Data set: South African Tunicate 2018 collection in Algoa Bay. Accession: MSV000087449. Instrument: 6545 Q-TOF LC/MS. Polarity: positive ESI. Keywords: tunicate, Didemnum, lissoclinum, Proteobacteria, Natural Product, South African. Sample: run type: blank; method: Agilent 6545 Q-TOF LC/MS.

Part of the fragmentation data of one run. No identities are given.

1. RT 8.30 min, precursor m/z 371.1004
69.069 21
73.046 100
81.068 17
93.068 21
133.090 23
133.855 9
135.011 11
136.014 11
174.049 11
191.001 7
206.997 9
248.988 14
250.963 8
251.968 18

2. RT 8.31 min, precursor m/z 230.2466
56.049 27
57.071 45
69.069 58
71.085 17
169.865 28
172.087 15
215.166 17
230.245 100

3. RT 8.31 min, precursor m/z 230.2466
71.929 100
84.957 41
149.207 12

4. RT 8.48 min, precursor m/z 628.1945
223.063 60
224.062 20
266.997 15
281.053 14
297.080 21
342.015 12
355.069 100
356.069 49
357.069 17
371.101 74
372.101 57
373.101 17
374.101 19
429.088 14

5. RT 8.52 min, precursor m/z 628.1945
73.047 13
223.063 52
224.064 13
281.050 18
297.082 15
341.017 12
355.069 100
356.070 36
357.066 20
371.101 70
372.102 34
373.101 18
429.089 15
445.120 16

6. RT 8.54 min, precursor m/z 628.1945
73.046 11
223.063 43
224.063 12
281.051 24
297.081 20
355.069 100
356.070 40
357.066 21
371.101 83
372.102 35
373.099 24
429.088 19
430.088 15
445.119 12

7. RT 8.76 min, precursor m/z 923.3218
166.127 26
177.112 38
267.992 20
310.270 14
345.154 21
355.064 13
357.067 15
372.109 9
431.090 11
734.738 11
738.427 34
770.622 20
783.744 9
923.329 100

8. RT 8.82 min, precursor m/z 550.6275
57.032 1
85.097 2
89.061 3
131.070 1
133.084 1
184.073 2
298.281 2
341.302 1
355.073 1
514.373 1
537.430 1
550.628 100

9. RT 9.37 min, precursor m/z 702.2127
223.064 52
281.050 34
341.020 29
355.070 72
356.072 28
371.099 100
372.103 58
373.096 49
429.089 57
430.091 35
431.088 38
445.122 34
446.119 60
447.119 30

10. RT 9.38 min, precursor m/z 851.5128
115.076 100
132.082 67
137.131 74
179.067 50
250.966 54
344.017 31
395.248 38
396.240 45
397.254 41
479.261 58
716.513 30
761.511 66
805.492 32
851.511 74

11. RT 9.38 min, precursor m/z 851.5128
73.046 100
91.051 14
94.072 48
97.064 37
98.106 25
184.049 39
201.067 18
204.099 16
282.053 9
326.985 7
467.346 15
671.500 16
793.603 6
835.149 10

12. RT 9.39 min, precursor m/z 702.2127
223.063 64
281.051 31
297.083 17
355.069 100
356.068 43
371.100 97
372.101 56
373.099 26
429.089 51
430.088 42
431.087 22
445.118 52
446.120 18
447.119 20
